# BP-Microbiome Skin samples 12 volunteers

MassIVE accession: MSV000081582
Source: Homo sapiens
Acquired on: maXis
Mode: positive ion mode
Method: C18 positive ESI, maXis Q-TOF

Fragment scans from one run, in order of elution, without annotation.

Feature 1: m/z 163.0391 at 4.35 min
{"mz": [107.0499, 135.0420, 140.0545, 143.9918, 144.0085, 145.0840, 145.1008, 150.9561, 163.0355],
 "i": [86, 116, 145, 99, 112, 61, 89, 122, 999]}

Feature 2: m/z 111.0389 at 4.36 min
{"mz": [78.0003, 85.0638, 87.0047, 88.0221, 89.0196, 97.0283, 99.0136, 100.0341],
 "i": [999, 278, 888, 810, 189, 744, 577, 744]}

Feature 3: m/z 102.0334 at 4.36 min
{"mz": [79.0160, 79.0590, 84.9575, 88.0219, 97.0275],
 "i": [694, 142, 594, 999, 368]}

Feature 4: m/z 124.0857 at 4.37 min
{"mz": [82.0258, 84.9722, 93.8859, 95.0898, 100.0296, 110.0301, 124.0881],
 "i": [244, 235, 295, 74, 612, 322, 999]}

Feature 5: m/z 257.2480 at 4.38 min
{"mz": [80.9491, 81.0332, 95.0820, 103.0745, 117.0856, 122.1073, 126.0978, 146.9528, 163.1308, 173.1572, 220.9288, 239.1454, 239.2469, 257.2440],
 "i": [395, 375, 389, 416, 389, 409, 465, 361, 437, 361, 430, 534, 465, 999]}

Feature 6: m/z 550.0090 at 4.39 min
{"mz": [115.9547, 133.9676, 175.1036, 234.0816, 281.1363, 288.9191, 292.8589, 319.0892, 371.1041, 376.8514, 379.0736, 379.7668, 430.9067, 526.9803],
 "i": [596, 412, 403, 522, 403, 559, 513, 412, 605, 422, 532, 495, 651, 999]}

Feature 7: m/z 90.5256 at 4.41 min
{"mz": [79.0166, 88.0233, 88.5194, 90.5244],
 "i": [269, 999, 376, 482]}

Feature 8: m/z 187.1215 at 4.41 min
{"mz": [101.0561, 107.0827, 108.9172, 128.9804, 130.0868, 144.9977, 158.0747, 164.1174, 164.9691, 166.1765, 170.0297, 170.1230, 170.9875, 171.0915],
 "i": [968, 952, 936, 825, 714, 698, 809, 730, 793, 809, 809, 999, 825, 888]}

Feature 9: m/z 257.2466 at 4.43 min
{"mz": [95.0490, 97.0636, 115.0829, 122.1072, 163.0749, 185.9899, 197.9981, 216.0509, 219.2035, 222.8950, 234.0572, 239.1467, 243.8378, 257.2443],
 "i": [157, 171, 211, 117, 122, 165, 100, 91, 97, 159, 168, 336, 134, 999]}

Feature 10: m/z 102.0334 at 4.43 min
{"mz": [79.0163, 82.9611, 88.0216, 97.0283],
 "i": [893, 160, 999, 493]}

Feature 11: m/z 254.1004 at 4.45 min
{"mz": [79.0113, 87.0467, 121.1033, 133.0927, 169.1547, 170.9772, 172.0961, 173.1023, 195.9281, 212.0086, 220.1406, 239.1562, 245.1030, 254.0995],
 "i": [439, 486, 364, 446, 378, 364, 857, 425, 378, 439, 344, 331, 364, 999]}

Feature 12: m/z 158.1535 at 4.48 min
{"mz": [90.9734, 102.0901, 133.9746, 137.9615, 139.1104, 141.0892, 158.1518],
 "i": [76, 100, 72, 59, 59, 53, 999]}

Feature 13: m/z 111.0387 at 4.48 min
{"mz": [88.0241, 96.0090, 97.0265, 99.0143, 109.0273, 111.0375],
 "i": [782, 739, 854, 898, 883, 999]}

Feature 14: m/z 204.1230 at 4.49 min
{"mz": [84.9594, 87.0426, 144.0969, 162.0005, 163.0028, 174.0899, 185.0248, 186.1339, 189.1210, 189.1511, 204.1235],
 "i": [397, 412, 305, 526, 427, 404, 404, 359, 290, 259, 999]}

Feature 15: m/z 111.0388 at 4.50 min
{"mz": [79.0167, 88.0060, 88.0216, 91.0246, 97.0270, 97.9884, 99.0084, 100.0098, 100.0357, 105.0152],
 "i": [491, 183, 966, 191, 999, 516, 508, 391, 416, 549]}

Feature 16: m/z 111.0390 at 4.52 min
{"mz": [87.0041, 87.0462, 87.9649, 88.0220, 88.0563, 88.0712, 96.0091, 97.0304, 99.0144, 99.0895],
 "i": [438, 66, 122, 362, 158, 194, 306, 662, 999, 112]}

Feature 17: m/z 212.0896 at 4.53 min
{"mz": [101.1122, 111.9863, 123.0428, 130.0858, 131.1434, 154.1283, 159.0862, 159.1113, 187.1441, 194.0738, 195.1261, 196.1258, 207.1394, 212.0869],
 "i": [285, 46, 176, 239, 76, 248, 185, 185, 76, 231, 180, 227, 239, 999]}

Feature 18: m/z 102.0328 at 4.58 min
{"mz": [79.0147, 84.9612, 88.0218],
 "i": [326, 342, 999]}

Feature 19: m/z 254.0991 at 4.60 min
{"mz": [83.0173, 139.0728, 157.0268, 172.0947, 173.1023, 197.0204, 210.1458, 213.0088, 213.1129, 220.2114, 231.0501, 231.0924, 252.0926, 254.1001],
 "i": [157, 274, 176, 329, 154, 220, 220, 165, 165, 201, 190, 194, 194, 999]}

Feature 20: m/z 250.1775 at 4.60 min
{"mz": [135.0120, 136.0688, 175.0432, 211.0141, 250.1737],
 "i": [409, 363, 572, 281, 999]}

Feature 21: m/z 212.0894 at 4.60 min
{"mz": [97.9903, 109.0999, 130.0823, 148.9793, 158.0173, 160.0228, 165.0688, 193.1609, 195.0026, 195.1189, 195.1470, 196.1202, 208.9659, 212.0932],
 "i": [118, 440, 378, 275, 464, 268, 440, 480, 260, 472, 322, 362, 480, 999]}

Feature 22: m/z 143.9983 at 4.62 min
{"mz": [84.9593, 108.9899, 111.0395, 121.9646, 131.9645],
 "i": [999, 474, 559, 533, 406]}

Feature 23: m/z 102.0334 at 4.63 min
{"mz": [79.0174, 80.0804, 86.0549, 88.0224, 89.0252, 93.9649, 97.0284, 97.0479],
 "i": [999, 103, 182, 877, 241, 103, 442, 83]}

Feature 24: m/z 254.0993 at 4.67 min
{"mz": [83.0191, 87.0481, 100.0754, 116.0019, 167.1481, 170.9825, 172.0953, 173.0957, 186.1200, 194.0793, 214.0077, 235.9071, 239.1427, 254.0993],
 "i": [388, 568, 465, 422, 482, 439, 999, 482, 482, 551, 439, 431, 422, 913]}

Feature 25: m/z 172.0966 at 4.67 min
{"mz": [76.9312, 89.9429, 91.0568, 114.0872, 116.9717, 119.9553, 119.9771, 131.1069, 148.9793, 150.0148, 155.1046, 172.0954],
 "i": [396, 684, 567, 459, 315, 531, 414, 414, 666, 324, 423, 999]}

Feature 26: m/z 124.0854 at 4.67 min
{"mz": [81.0708, 82.0277, 89.9221, 95.0491, 105.9339, 106.9614, 109.9300, 124.0873],
 "i": [320, 208, 305, 278, 289, 299, 358, 999]}

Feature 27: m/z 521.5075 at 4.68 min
{"mz": [227.1236, 273.9861, 329.9650, 360.2589, 367.8677, 372.0201, 405.9500, 498.4879, 505.2855, 507.4954, 509.1851, 510.5048, 512.0241, 516.9977],
 "i": [557, 927, 585, 571, 685, 742, 756, 756, 742, 999, 671, 657, 913, 585]}

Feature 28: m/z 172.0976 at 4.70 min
{"mz": [89.0083, 114.0901, 125.0931, 131.9642, 136.8894, 142.9798, 148.9623, 148.9793, 163.8019, 172.0994],
 "i": [893, 999, 454, 787, 439, 863, 696, 651, 91, 590]}

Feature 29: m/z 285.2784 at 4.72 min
{"mz": [89.0608, 97.0969, 101.0961, 109.0957, 113.0554, 125.0286, 139.1102, 140.1014, 194.9054, 206.9190, 208.8968, 227.9781, 249.1562, 267.0609],
 "i": [712, 684, 808, 629, 821, 753, 931, 493, 684, 794, 712, 739, 999, 534]}

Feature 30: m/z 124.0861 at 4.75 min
{"mz": [81.0135, 81.0726, 83.0209, 98.0138, 100.0296, 102.9071, 104.0314, 124.0888],
 "i": [807, 890, 999, 233, 903, 479, 780, 972]}

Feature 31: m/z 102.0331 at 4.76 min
{"mz": [78.9742, 79.0149, 88.0217, 97.0264, 100.0286, 102.0358],
 "i": [383, 533, 999, 441, 524, 591]}

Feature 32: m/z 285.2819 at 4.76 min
{"mz": [93.0652, 164.1430, 176.8838, 197.1293, 199.1664, 219.1978, 225.0700, 227.1236, 240.2282, 241.2344, 264.9083, 269.2584, 283.2636, 285.2828],
 "i": [206, 284, 229, 270, 302, 211, 302, 302, 628, 280, 243, 266, 252, 999]}

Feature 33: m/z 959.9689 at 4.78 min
{"mz": [205.0646, 281.1364, 316.8242, 331.1252, 401.2415, 597.9721, 601.3993, 725.9391, 731.5900, 748.7505, 832.0693, 897.1876, 925.1258, 959.9695],
 "i": [254, 218, 281, 214, 190, 178, 218, 178, 266, 250, 182, 186, 242, 999]}

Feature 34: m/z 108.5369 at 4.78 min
{"mz": [90.9430, 97.5146, 98.5141, 98.5796, 100.1788, 106.0321],
 "i": [112, 233, 999, 50, 254, 221]}

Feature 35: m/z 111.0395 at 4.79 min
{"mz": [79.0149, 88.0212, 91.0245, 95.0491, 97.0272, 99.0083, 101.0462],
 "i": [521, 669, 443, 469, 999, 417, 460]}

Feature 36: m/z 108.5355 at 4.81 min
{"mz": [86.9998, 98.5144, 99.9501, 103.6182],
 "i": [413, 999, 339, 132]}

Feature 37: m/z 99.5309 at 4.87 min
{"mz": [88.0232, 97.0265],
 "i": [628, 999]}

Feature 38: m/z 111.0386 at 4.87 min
{"mz": [79.0201, 87.0042, 87.9984, 88.0236, 91.0264, 97.0276, 99.0122, 100.0316, 111.0353],
 "i": [491, 999, 307, 737, 340, 793, 709, 402, 251]}

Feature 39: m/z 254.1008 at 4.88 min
{"mz": [87.0433, 151.9762, 154.9412, 172.0944, 186.1228, 194.0737, 194.1208, 204.9990, 209.0980, 211.0775, 212.0635, 213.0112, 237.1391, 239.1454],
 "i": [627, 607, 519, 999, 607, 421, 548, 382, 431, 470, 431, 509, 392, 412]}

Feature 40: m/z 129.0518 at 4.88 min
{"mz": [98.5120, 116.5227, 129.0533],
 "i": [999, 200, 391]}

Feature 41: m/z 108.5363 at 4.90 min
{"mz": [90.9543, 100.0117],
 "i": [733, 999]}

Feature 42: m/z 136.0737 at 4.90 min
{"mz": [95.9797, 125.0197, 136.0712],
 "i": [68, 267, 999]}

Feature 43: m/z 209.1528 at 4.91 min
{"mz": [91.0529, 97.9902, 123.9750, 140.0709, 154.0911, 157.0193, 163.0242, 175.0852, 180.0200, 209.1507],
 "i": [351, 398, 216, 243, 270, 317, 446, 304, 277, 999]}

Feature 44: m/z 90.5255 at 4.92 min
{"mz": [81.0171, 88.0240],
 "i": [328, 999]}

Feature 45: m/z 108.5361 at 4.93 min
{"mz": [90.9487, 96.0089, 98.8541, 106.0321],
 "i": [671, 812, 593, 999]}

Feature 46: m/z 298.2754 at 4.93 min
{"mz": [81.0690, 85.0253, 135.1136, 139.1103, 177.1906, 197.1879, 200.8927, 200.9125, 248.8771, 250.2480, 251.2033, 258.2530, 279.0437, 280.2621],
 "i": [434, 491, 385, 631, 491, 483, 524, 393, 393, 500, 393, 401, 377, 999]}

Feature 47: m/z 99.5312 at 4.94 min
{"mz": [79.4414, 88.0190, 90.5227, 99.5298],
 "i": [217, 104, 426, 999]}

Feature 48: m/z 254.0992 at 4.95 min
{"mz": [87.0463, 95.0840, 111.1130, 135.9608, 172.0965, 175.0354, 195.0000, 198.1187, 202.9437, 212.0117, 212.8549, 230.9476, 236.9374, 254.0959],
 "i": [401, 315, 342, 256, 646, 305, 337, 491, 289, 326, 320, 256, 294, 999]}

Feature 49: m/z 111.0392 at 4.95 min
{"mz": [79.0202, 87.0077, 88.0215, 93.0154, 97.0089, 97.0256, 99.0106, 100.0337, 105.0172, 106.0322],
 "i": [999, 957, 749, 902, 902, 888, 416, 874, 944, 624]}

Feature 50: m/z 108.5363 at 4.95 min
{"mz": [77.9986, 89.0121, 97.0128, 101.1262],
 "i": [999, 764, 970, 426]}

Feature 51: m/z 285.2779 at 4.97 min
{"mz": [114.0894, 127.1113, 131.1093, 134.9983, 145.1033, 153.1231, 158.9660, 166.1434, 167.0466, 168.1816, 196.9258, 245.0536, 266.9769, 285.2794],
 "i": [368, 447, 368, 368, 296, 289, 375, 381, 467, 289, 296, 434, 361, 999]}

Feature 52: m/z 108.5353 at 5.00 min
{"mz": [87.0055, 95.0104, 106.9224],
 "i": [835, 999, 557]}

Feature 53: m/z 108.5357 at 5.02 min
{"mz": [98.5113, 98.5263, 99.5293],
 "i": [999, 335, 353]}

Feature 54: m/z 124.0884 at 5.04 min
{"mz": [90.0203, 91.0237, 100.0357, 102.0318, 106.9635, 107.0808, 124.0870],
 "i": [503, 551, 671, 503, 304, 503, 999]}

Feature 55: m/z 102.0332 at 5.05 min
{"mz": [78.9124, 79.0162, 80.0236, 88.0198, 97.0272],
 "i": [443, 999, 451, 458, 931]}

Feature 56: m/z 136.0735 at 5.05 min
{"mz": [117.9651, 124.0482],
 "i": [723, 999]}

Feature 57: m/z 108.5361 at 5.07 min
{"mz": [83.6034, 87.0024, 97.5127, 98.5118],
 "i": [193, 598, 354, 999]}

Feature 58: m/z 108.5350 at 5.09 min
{"mz": [87.0055, 88.0227, 98.0140],
 "i": [874, 805, 999]}

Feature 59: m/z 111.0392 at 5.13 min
{"mz": [88.0234, 91.0274, 96.9971, 97.0255, 99.0103, 100.0318],
 "i": [999, 867, 617, 852, 691, 955]}

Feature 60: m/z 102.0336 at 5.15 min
{"mz": [79.0214, 84.9575, 85.0290, 88.0228, 98.0296],
 "i": [240, 240, 223, 999, 290]}

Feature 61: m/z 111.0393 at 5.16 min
{"mz": [83.0499, 87.0034, 88.0228, 97.0088, 97.0277, 99.0162, 100.0277, 100.8884, 101.0282, 103.0342],
 "i": [456, 699, 370, 352, 999, 323, 399, 121, 335, 433]}

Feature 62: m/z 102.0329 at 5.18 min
{"mz": [75.9181, 79.0186, 84.9574, 88.0228, 88.0582, 95.0278, 97.0282, 100.0317],
 "i": [131, 547, 438, 999, 109, 262, 663, 387]}

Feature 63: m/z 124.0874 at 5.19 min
{"mz": [91.0246, 92.0192, 92.0364, 105.0029, 105.9523, 107.0705, 124.0848],
 "i": [194, 308, 245, 234, 297, 371, 999]}

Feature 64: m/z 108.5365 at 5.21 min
{"mz": [86.0033, 87.0073, 96.0070, 97.9647],
 "i": [900, 999, 703, 267]}

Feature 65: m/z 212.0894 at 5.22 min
{"mz": [83.0263, 97.9922, 130.0827, 151.9836, 153.1289, 154.9660, 172.9507, 173.0056, 188.9487, 193.0560, 194.9444, 195.1193, 195.1554, 212.0878],
 "i": [579, 641, 530, 542, 900, 752, 505, 678, 715, 481, 555, 505, 826, 999]}

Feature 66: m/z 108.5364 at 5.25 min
{"mz": [87.0025, 97.0304, 98.0139],
 "i": [999, 213, 648]}

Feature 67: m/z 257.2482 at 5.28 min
{"mz": [111.1132, 123.0405, 141.0726, 152.0645, 168.9738, 216.0541, 237.2188, 239.1425, 255.1032, 257.2445],
 "i": [398, 528, 617, 106, 439, 276, 382, 284, 309, 999]}

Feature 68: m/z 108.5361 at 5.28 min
{"mz": [81.5189, 86.0051, 86.5036, 97.5127, 98.5114, 98.5756, 99.5312, 100.5074, 106.0341],
 "i": [278, 269, 292, 283, 999, 94, 316, 358, 269]}

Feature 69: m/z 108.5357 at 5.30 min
{"mz": [86.0033, 87.0045, 88.0208, 96.0070, 106.0321],
 "i": [913, 999, 856, 514, 942]}

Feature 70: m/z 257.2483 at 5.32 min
{"mz": [89.0609, 100.1311, 103.0726, 112.9899, 121.1056, 133.1108, 145.1176, 179.1038, 198.0179, 223.0259, 233.0731, 235.9103, 236.0837, 239.1425],
 "i": [616, 876, 739, 794, 657, 753, 575, 657, 999, 643, 602, 507, 986, 465]}

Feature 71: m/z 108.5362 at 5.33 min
{"mz": [78.0021, 87.0036, 96.0070, 98.0159, 100.9424],
 "i": [929, 957, 749, 999, 763]}

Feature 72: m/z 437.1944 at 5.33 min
{"mz": [95.0976, 175.0380, 188.8641, 212.1042, 263.7869, 290.8588, 303.1193, 310.1160, 310.7079, 416.0698, 419.2753, 430.1316, 435.5205, 437.1949],
 "i": [126, 103, 128, 178, 107, 119, 112, 128, 121, 98, 110, 107, 103, 999]}

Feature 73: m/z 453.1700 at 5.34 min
{"mz": [106.0628, 175.0196, 210.2150, 250.0515, 251.1719, 351.1933, 356.2481, 377.9601, 385.2686, 390.2283, 432.1212, 436.2469, 437.0112, 453.1700],
 "i": [123, 133, 91, 160, 91, 85, 149, 80, 112, 72, 96, 181, 117, 999]}

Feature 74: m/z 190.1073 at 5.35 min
{"mz": [87.0444, 101.0922, 125.9596, 125.9886, 127.0440, 130.0844, 170.9825, 171.9405, 173.1557, 175.0670, 178.9974, 190.1045],
 "i": [999, 293, 299, 425, 389, 586, 335, 257, 389, 281, 359, 532]}

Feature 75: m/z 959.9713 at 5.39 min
{"mz": [172.0630, 219.0950, 438.1923, 462.1518, 492.7938, 517.0342, 539.1436, 543.0974, 549.2159, 638.8503, 731.3378, 864.9712, 897.3727, 959.9718],
 "i": [435, 362, 330, 403, 379, 475, 411, 362, 403, 362, 427, 338, 411, 999]}

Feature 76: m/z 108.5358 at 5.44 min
{"mz": [88.0209, 98.0140, 98.5143],
 "i": [409, 548, 999]}

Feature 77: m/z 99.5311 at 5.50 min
{"mz": [79.0167, 88.0209, 91.0284, 97.0246],
 "i": [820, 999, 790, 835]}

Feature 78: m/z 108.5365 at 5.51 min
{"mz": [87.0036, 88.8865, 97.9333, 97.9904, 98.0120],
 "i": [985, 783, 405, 554, 999]}

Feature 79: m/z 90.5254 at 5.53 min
{"mz": [79.0167, 88.0219],
 "i": [999, 470]}

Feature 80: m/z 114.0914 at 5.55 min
{"mz": [83.0572, 91.9258, 94.0451, 94.9774, 102.8588, 103.0101, 114.0896],
 "i": [78, 71, 96, 45, 23, 105, 999]}

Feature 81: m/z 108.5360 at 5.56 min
{"mz": [86.0126, 87.1557, 95.5071, 97.5127, 98.5131, 98.9313, 100.2565],
 "i": [179, 73, 212, 253, 999, 82, 151]}

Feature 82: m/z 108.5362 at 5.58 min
{"mz": [97.0285, 97.9884, 98.9392, 107.0211],
 "i": [999, 920, 250, 697]}

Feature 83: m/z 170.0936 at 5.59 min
{"mz": [97.9864, 109.0626, 133.9715, 152.9460, 158.0949, 167.0491, 168.0939, 170.0918],
 "i": [450, 442, 535, 385, 200, 121, 100, 999]}

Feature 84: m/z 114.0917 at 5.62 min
{"mz": [87.0147, 114.0907],
 "i": [98, 999]}

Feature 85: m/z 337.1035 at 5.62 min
{"mz": [151.1003, 172.0969, 175.1380, 203.1420, 279.1468, 283.0430, 315.1599, 317.1889, 319.2848, 335.1419, 335.1819, 335.2220, 335.3057, 337.1083],
 "i": [228, 261, 179, 119, 157, 440, 228, 217, 147, 212, 130, 233, 244, 999]}

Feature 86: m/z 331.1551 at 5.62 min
{"mz": [105.0661, 137.0035, 148.9880, 149.0570, 150.9659, 167.0040, 173.1338, 199.9332, 251.1057, 269.9408, 287.1515, 295.2214, 297.2435, 331.1555],
 "i": [183, 183, 999, 193, 197, 301, 187, 193, 174, 180, 183, 183, 180, 190]}

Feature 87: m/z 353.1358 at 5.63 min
{"mz": [152.9582, 184.8289, 184.8856, 185.9983, 204.8313, 223.1299, 292.1621, 302.7215, 308.0819, 316.0146, 319.2365, 330.9228, 333.9420, 353.1360],
 "i": [148, 169, 160, 141, 145, 194, 129, 114, 123, 111, 206, 141, 120, 999]}

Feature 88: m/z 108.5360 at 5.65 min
{"mz": [87.0073, 90.5264, 91.5373, 96.5180, 96.5844, 97.5107, 98.0099, 98.5119, 99.5253, 100.5074, 106.6142, 108.5379],
 "i": [299, 468, 322, 384, 68, 356, 638, 999, 293, 350, 220, 322]}

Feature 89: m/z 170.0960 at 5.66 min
{"mz": [92.0554, 109.0978, 134.9265, 148.9720, 151.9812, 152.0253, 170.0962],
 "i": [460, 411, 390, 312, 340, 319, 999]}

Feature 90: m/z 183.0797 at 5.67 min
{"mz": [96.1141, 105.0294, 115.9591, 125.9863, 131.9961, 136.0372, 141.9547, 151.9567, 152.0327, 159.9683, 161.9675, 162.0080, 177.9748, 183.0798],
 "i": [435, 509, 305, 555, 518, 342, 324, 398, 675, 592, 426, 342, 305, 999]}

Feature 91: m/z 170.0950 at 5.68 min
{"mz": [93.0584, 128.0160, 128.0318, 133.0259, 133.9653, 134.9635, 136.9592, 139.9862, 147.8072, 148.9742, 158.0848, 170.0949],
 "i": [445, 118, 227, 454, 536, 300, 327, 218, 182, 554, 291, 999]}
